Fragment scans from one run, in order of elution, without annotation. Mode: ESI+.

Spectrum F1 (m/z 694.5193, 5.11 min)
peak_mz;Relative intensity
694.516;100.0
579.534;17.9
492.478;7.7
664.988;7.0
474.467;6.6
654.430;3.4
346.013;2.8
448.785;2.6
654.407;2.4
624.398;1.4
236.237;1.1
280.262;1.1
692.303;0.8
419.246;0.6
602.988;0.6

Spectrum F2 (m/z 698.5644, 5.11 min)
peak_mz;Relative intensity
639.454;100.0
515.461;65.1
638.454;12.1
514.458;10.3
696.315;3.6

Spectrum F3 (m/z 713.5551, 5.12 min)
peak_mz;Relative intensity
713.557;100.0
654.428;95.7
184.072;44.4
503.303;13.1
530.431;11.6
444.216;11.0
162.956;9.4
515.457;6.4
515.483;5.3
475.253;3.8
474.463;3.5
86.098;3.1

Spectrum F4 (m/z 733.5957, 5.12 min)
peak_mz;Relative intensity
675.543;100.0
184.073;45.2
733.587;40.7

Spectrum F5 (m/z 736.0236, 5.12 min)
peak_mz;Relative intensity
706.007;100.0
736.021;90.8
698.529;50.9
676.470;47.4
697.522;44.9
514.454;38.5
638.440;33.7
639.463;9.2
697.565;6.4
184.072;4.9

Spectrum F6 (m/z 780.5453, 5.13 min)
peak_mz;Relative intensity
780.547;100.0
184.074;14.6
698.535;12.7
597.485;11.4
639.444;8.6
721.510;5.1
515.452;3.8
697.513;3.4
638.435;2.1
721.480;1.1

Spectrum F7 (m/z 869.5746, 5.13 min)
peak_mz;Relative intensity
675.540;100.0
184.074;24.5
869.580;20.0

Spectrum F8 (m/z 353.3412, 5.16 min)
peak_mz;Relative intensity
232.982;100.0
293.004;84.5
353.342;59.3
148.888;24.0
69.073;22.5
146.872;16.4
250.993;15.0
270.110;8.2
285.282;8.0
311.018;8.0
233.986;5.1
127.086;4.8
195.034;4.6
311.006;4.2
148.901;4.1
303.295;3.3
293.149;3.3
270.155;3.1
116.076;3.1

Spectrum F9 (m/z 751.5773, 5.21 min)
peak_mz;Relative intensity
751.574;100.0
184.074;75.8
125.002;5.3
568.440;3.1
166.062;2.3

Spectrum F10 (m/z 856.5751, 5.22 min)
peak_mz;Relative intensity
856.578;100.0
184.074;20.7
712.490;4.9
838.558;2.7
739.505;2.5
631.406;2.3
798.557;2.3
753.551;1.3
742.486;1.2
104.109;0.8

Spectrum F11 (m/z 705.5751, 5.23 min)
peak_mz;Relative intensity
705.568;100.0
184.073;23.2
186.078;11.8
185.076;10.5
187.081;3.4

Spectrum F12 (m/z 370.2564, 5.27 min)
peak_mz;Relative intensity
370.257;100.0
162.946;38.1
361.256;19.1
262.250;11.9
222.024;10.4
118.922;8.8
361.244;6.1
93.070;4.1
104.109;3.3
95.095;2.1
86.099;2.0

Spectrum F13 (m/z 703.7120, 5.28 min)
peak_mz;Relative intensity
184.074;100.0
185.076;33.8
186.078;14.9
685.551;4.0
125.000;3.0

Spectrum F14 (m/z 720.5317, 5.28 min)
peak_mz;Relative intensity
720.534;100.0
184.075;13.7
691.000;13.2
500.488;11.9
518.493;7.5
185.077;5.7
461.797;4.9
680.441;2.9
280.260;2.8
346.022;2.6
186.078;1.9
636.394;1.9
262.259;1.8
518.464;1.7
718.267;1.5
461.811;1.2
628.997;0.9
262.245;0.9
125.002;0.6

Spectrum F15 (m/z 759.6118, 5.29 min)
peak_mz;Relative intensity
701.558;100.0
184.074;40.4

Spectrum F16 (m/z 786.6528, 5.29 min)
peak_mz;Relative intensity
786.644;100.0
184.075;15.0
86.098;7.8
715.570;6.3
198.087;3.4
727.438;2.4
728.519;2.4
727.493;1.8
71.075;1.4
124.998;1.0
350.176;0.8

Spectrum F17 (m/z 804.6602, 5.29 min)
peak_mz;Relative intensity
804.662;100.0
184.073;14.0
720.536;9.1
786.627;8.1
664.464;4.7
742.517;4.6
104.108;4.1
621.484;3.0
723.537;2.9
802.480;2.7
802.540;2.7
800.539;2.7
745.454;2.6
655.427;2.5
801.990;2.1
745.486;2.0
724.558;1.3
185.077;1.0

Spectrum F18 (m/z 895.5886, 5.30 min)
peak_mz;Relative intensity
701.558;100.0
184.073;21.6
895.589;17.3

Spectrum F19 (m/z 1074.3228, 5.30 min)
peak_mz;Relative intensity
1074.318;100.0
723.539;95.9
724.545;49.5
664.466;18.5
665.473;7.0
1070.828;4.0

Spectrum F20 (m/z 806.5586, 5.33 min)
peak_mz;Relative intensity
806.556;100.0
661.467;34.0
184.073;24.3
724.550;2.8
760.550;2.2
660.463;2.2
550.351;2.0
693.457;2.0
706.461;1.9
606.417;1.5
623.498;1.4
748.550;1.2
690.468;1.1
537.344;1.1

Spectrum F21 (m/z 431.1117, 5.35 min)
peak_mz;Relative intensity
237.083;100.0
195.036;81.2
116.969;26.9
431.114;10.1
134.984;4.0
152.986;3.8

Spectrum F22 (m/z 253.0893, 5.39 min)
peak_mz;Relative intensity
195.036;100.0
116.969;74.2
59.064;43.4
134.979;7.1
253.090;5.6
88.938;4.0
152.990;3.1

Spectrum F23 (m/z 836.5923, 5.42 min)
peak_mz;Relative intensity
778.537;100.0
836.581;18.2
184.073;14.7
777.468;4.0
582.288;3.2

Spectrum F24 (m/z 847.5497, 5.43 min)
peak_mz;Relative intensity
787.520;100.0
847.557;86.4
787.541;22.7
770.494;22.5
219.174;20.0
552.342;18.4
830.540;14.0
711.535;13.0
612.376;12.0
789.534;9.1
750.569;8.9
718.394;8.7
574.251;7.8
184.075;6.6
711.555;4.3
444.212;3.4

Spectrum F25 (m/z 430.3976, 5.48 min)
peak_mz;Relative intensity
165.091;100.0
166.094;56.1
163.112;17.8
205.122;14.2
412.365;11.8
191.106;11.4
184.074;10.9
206.125;10.7
164.115;10.6
149.097;10.4
192.111;10.0
177.090;9.9
219.138;7.5
137.095;7.3
402.346;7.2
150.098;6.8
178.093;6.3
304.235;6.3
290.215;5.6
220.140;5.6
201.127;5.4
234.156;5.3
229.180;5.1
276.203;5.0
233.153;4.8
176.114;4.6
386.343;4.4
179.106;4.2
324.291;4.1
180.113;4.0
401.339;4.0
421.327;4.0
177.131;3.9
374.313;3.9
264.268;3.9
187.145;3.6

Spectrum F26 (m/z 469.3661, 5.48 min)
peak_mz;Relative intensity
469.364;100.0
162.948;0.7

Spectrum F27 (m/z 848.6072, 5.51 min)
peak_mz;Relative intensity
848.600;100.0
830.599;78.8
506.492;63.4
250.253;26.6
524.508;20.7
488.478;10.8
827.982;5.5
476.470;4.5
268.265;4.2
750.573;3.5
490.509;3.4
184.071;3.1
668.550;3.0
264.264;2.9
789.508;2.9
665.490;2.6

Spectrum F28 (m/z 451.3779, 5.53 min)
peak_mz;Relative intensity
451.376;100.0
390.972;66.1
195.034;38.9
391.320;34.0
177.090;24.2
59.065;22.6
373.309;21.5
409.335;20.5
165.091;17.6
307.227;16.9
257.047;16.2
232.985;13.9
293.210;13.9
151.078;13.1
201.133;12.9
265.182;11.5
279.196;11.0
57.077;10.7
304.870;10.6
223.127;10.6
321.240;9.1
408.984;8.2
177.127;8.1
191.108;7.0
251.165;6.4
215.142;5.9
289.215;5.2
116.969;4.4
195.108;4.2
107.093;4.2
391.015;4.0
368.188;3.9
135.083;3.5
237.081;3.1
215.175;3.0
85.100;2.8

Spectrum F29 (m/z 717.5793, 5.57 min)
peak_mz;Relative intensity
717.577;100.0
184.074;30.4
185.079;8.0
699.557;7.0
186.077;5.6
86.108;1.6

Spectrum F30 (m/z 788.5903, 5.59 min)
peak_mz;Relative intensity
730.536;100.0
788.586;33.8
184.074;18.6
594.490;3.2

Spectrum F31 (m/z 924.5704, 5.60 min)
peak_mz;Relative intensity
730.537;100.0
924.562;24.5
184.073;10.8

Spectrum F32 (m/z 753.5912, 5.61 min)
peak_mz;Relative intensity
753.586;100.0
184.073;41.3
694.449;20.1
570.453;11.2
548.476;3.4
693.443;2.6
146.982;2.0
751.103;1.4
570.492;1.3
569.457;1.3

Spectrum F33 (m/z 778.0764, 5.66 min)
peak_mz;Relative intensity
595.470;100.0
719.458;68.7
184.073;56.3
502.312;55.1
776.080;34.3
757.552;25.4
756.554;25.4
719.557;24.7
753.517;16.9

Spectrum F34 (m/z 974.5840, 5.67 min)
peak_mz;Relative intensity
780.554;100.0
974.583;25.4
184.073;10.9

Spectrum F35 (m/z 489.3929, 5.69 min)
peak_mz;Relative intensity
429.376;100.0
177.089;50.9
151.073;16.4
123.118;14.8
165.102;12.8
137.093;11.7
131.087;11.4
177.973;4.4
91.058;3.2

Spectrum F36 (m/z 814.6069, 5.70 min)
peak_mz;Relative intensity
756.553;100.0
184.074;18.6
755.463;16.5
631.469;12.3

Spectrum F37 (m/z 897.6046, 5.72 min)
peak_mz;Relative intensity
703.574;100.0
897.605;25.2
184.073;23.6

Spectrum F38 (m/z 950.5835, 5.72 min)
peak_mz;Relative intensity
756.553;100.0
950.583;26.2
184.073;10.1

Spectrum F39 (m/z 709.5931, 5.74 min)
peak_mz;Relative intensity
650.517;100.0
526.522;70.7
280.268;10.0
496.516;8.7
502.516;7.0
496.491;5.2
184.071;4.2

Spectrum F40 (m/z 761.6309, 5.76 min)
peak_mz;Relative intensity
703.576;100.0
184.073;36.9
685.565;3.3
478.326;3.3

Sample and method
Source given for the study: Homo sapiens/Rattus norvegicus
Method: QTOF positive mode
Project: Metabolomics Workbench ST000661 - GNPS - CHOICE clinical weight loss study
